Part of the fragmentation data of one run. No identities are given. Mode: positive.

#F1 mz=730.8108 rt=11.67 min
Product m/z    rel_int (%)
417.256        6
496.314        5
727.458        8
727.957        8
728.453        6
728.499        8
728.973        10
730.812        100

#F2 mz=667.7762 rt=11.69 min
Product m/z    rel_int (%)
117.089        2
157.101        1
175.132        1
186.121        2
380.241        2
389.243        3
409.259        4
409.757        2
438.275        1
438.784        2
447.284        3
467.300        2
467.807        1
496.323        2
496.820        2
505.326        4
525.344        2
554.362        2
563.363        2
621.404        2
651.411        2
667.777        100

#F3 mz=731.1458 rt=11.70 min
Product m/z    rel_int (%)
184.070        6
380.241        4
496.322        4
682.783        4
727.450        7
728.969        4
731.147        100

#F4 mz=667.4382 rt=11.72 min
Product m/z    rel_int (%)
117.090        2
175.132        2
233.165        1
380.240        1
380.741        2
389.242        3
409.258        3
438.275        4
438.785        2
447.285        4
467.294        2
467.803        2
496.319        2
505.325        3
506.332        1
525.341        3
563.359        3
583.382        2
621.401        2
651.752        3
664.410        1
667.439        100

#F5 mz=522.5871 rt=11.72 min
Product m/z    rel_int (%)
270.306        4
519.244        3
520.570        7
522.588        100

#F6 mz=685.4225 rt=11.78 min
Product m/z    rel_int (%)
667.448        2
682.111        2
682.449        5
682.784        2
683.412        2
685.422        100

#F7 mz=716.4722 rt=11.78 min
Product m/z    rel_int (%)
117.089        4
259.161        4
429.272        4
511.329        6
667.757        4
716.476        100

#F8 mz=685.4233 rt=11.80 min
Product m/z    rel_int (%)
496.262        1
552.320        1
553.326        1
682.446        1
685.423        100

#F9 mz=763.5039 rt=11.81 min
Product m/z    rel_int (%)
59.063         3
101.070        100
102.072        6
607.371        3

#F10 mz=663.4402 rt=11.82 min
Product m/z    rel_int (%)
363.166        4
380.242        3
383.138        5
389.245        4
409.759        3
438.277        6
438.781        3
439.196        23
440.198        6
447.288        3
495.257        100
496.260        33
497.256        4
551.320        81
552.323        30
553.322        6
607.379        45
608.384        17
609.387        4
660.171        5
660.680        3
663.438        19

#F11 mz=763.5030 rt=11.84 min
Product m/z    rel_int (%)
101.069        100
102.074        6

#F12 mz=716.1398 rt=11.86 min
Product m/z    rel_int (%)
712.462        7
716.139        100

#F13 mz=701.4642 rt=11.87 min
Product m/z    rel_int (%)
491.315        5
697.984        7
698.434        18
698.486        9
701.468        100

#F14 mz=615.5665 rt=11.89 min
Product m/z    rel_int (%)
615.568        100

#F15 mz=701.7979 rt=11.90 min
Product m/z    rel_int (%)
459.741        5
675.437        6
698.440        7
699.449        9
701.798        100

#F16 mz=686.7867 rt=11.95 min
Product m/z    rel_int (%)
313.191        3
331.210        2
380.242        3
380.732        3
389.247        4
409.258        6
409.762        3
417.238        2
423.257        2
438.280        4
438.787        2
447.286        2
467.300        4
467.800        3
475.280        2
496.318        3
563.362        3
621.411        4
649.409        3
671.108        2
680.470        2
686.785        100

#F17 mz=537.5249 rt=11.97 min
Product m/z    rel_int (%)
281.290        15
282.274        100
283.278        22
299.301        21
300.305        3
537.527        4

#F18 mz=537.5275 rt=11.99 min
Product m/z    rel_int (%)
281.291        15
282.275        100
283.277        19
299.300        20
300.303        4
537.527        3

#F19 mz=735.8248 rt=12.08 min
Product m/z    rel_int (%)
687.131        6
735.822        100

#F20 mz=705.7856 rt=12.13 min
Product m/z    rel_int (%)
87.044         5
356.221        4
452.279        6
495.260        4
510.325        5
533.321        5
686.792        5
687.130        4
687.459        8
690.453        6
704.210        4
705.787        100

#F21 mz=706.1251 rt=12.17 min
Product m/z    rel_int (%)
365.129        8
423.256        6
467.801        4
475.276        5
481.301        6
539.341        4
551.319        10
690.454        5
704.512        4
706.131        100

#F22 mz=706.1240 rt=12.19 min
Product m/z    rel_int (%)
365.130        7
365.217        4
417.237        5
423.256        4
452.287        7
481.806        5
510.320        5
649.398        6
690.116        7
704.493        6
706.127        100

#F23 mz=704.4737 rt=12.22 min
Product m/z    rel_int (%)
423.258        77
452.274        69
452.785        62
533.327        69
690.450        100
691.459        77
701.796        62

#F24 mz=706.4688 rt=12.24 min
Product m/z    rel_int (%)
87.046         5
365.133        3
380.241        4
409.260        3
423.254        4
438.778        5
452.283        3
467.302        5
467.812        4
481.305        3
496.820        4
563.356        3
568.352        3
607.390        3
679.445        5
680.461        3
690.119        5
690.452        4
704.492        7
704.903        3
706.473        100

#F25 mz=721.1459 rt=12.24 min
Product m/z    rel_int (%)
380.247        6
431.275        8
438.276        5
685.425        13
721.148        100

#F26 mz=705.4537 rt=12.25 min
Product m/z    rel_int (%)
365.132        10
380.749        13
394.231        11
409.761        12
417.239        13
533.324        11
554.376        10
563.369        10
690.464        14
705.454        100

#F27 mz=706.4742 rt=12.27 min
Product m/z    rel_int (%)
365.136        3
409.257        5
438.286        3
447.288        7
467.299        4
496.821        3
551.315        3
621.419        3
679.453        4
704.490        5
706.472        100

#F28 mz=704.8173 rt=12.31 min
Product m/z    rel_int (%)
175.126        55
291.212        43
313.190        51
342.215        48
351.217        59
389.244        46
408.253        45
409.257        93
409.761        90
438.281        100
438.786        52
447.286        81
467.294        67
496.311        56
505.326        44
525.846        46
554.359        43
621.402        80
679.450        61
701.477        49
702.145        57

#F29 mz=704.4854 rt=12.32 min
Product m/z    rel_int (%)
175.129        46
331.202        52
409.258        50
429.274        44
438.284        100
447.281        50
467.315        56
496.321        74
505.322        49
554.858        39
555.372        38
563.376        71
564.368        38
583.384        47
621.411        57
679.450        74
701.476        45
701.805        75
704.490        55

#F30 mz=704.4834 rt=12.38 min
Product m/z    rel_int (%)
351.713        43
365.134        64
409.265        77
409.761        42
438.278        92
447.298        57
467.300        77
467.794        47
496.322        100
563.369        48
621.412        47
679.449        65
701.461        76
702.139        56

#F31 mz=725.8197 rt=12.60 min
Product m/z    rel_int (%)
148.995        6
380.242        7
438.285        5
439.289        5
685.430        14
686.432        15
725.820        100

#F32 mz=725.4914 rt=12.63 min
Product m/z    rel_int (%)
148.996        4
157.119        5
233.174        5
380.238        5
438.280        4
467.306        4
685.430        18
686.425        6
725.491        100

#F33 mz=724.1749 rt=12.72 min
Product m/z    rel_int (%)
380.243        84
409.263        81
467.299        62
496.325        77
525.341        48
563.373        53
685.434        100
686.437        85

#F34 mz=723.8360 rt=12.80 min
Product m/z    rel_int (%)
380.250        43
409.265        38
438.291        61
467.298        50
525.347        40
621.428        39
685.424        100
686.435        40

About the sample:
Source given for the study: food metagenome
Mass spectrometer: maXis
Preparation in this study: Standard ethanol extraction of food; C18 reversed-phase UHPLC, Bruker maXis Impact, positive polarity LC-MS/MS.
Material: food
Extract: ethanol
Method: C18 RP-UHPLC, positive polarity, maXis Impact
Food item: duck Confit breast, medium rare
Data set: GFOP - Food - Plate9 complex
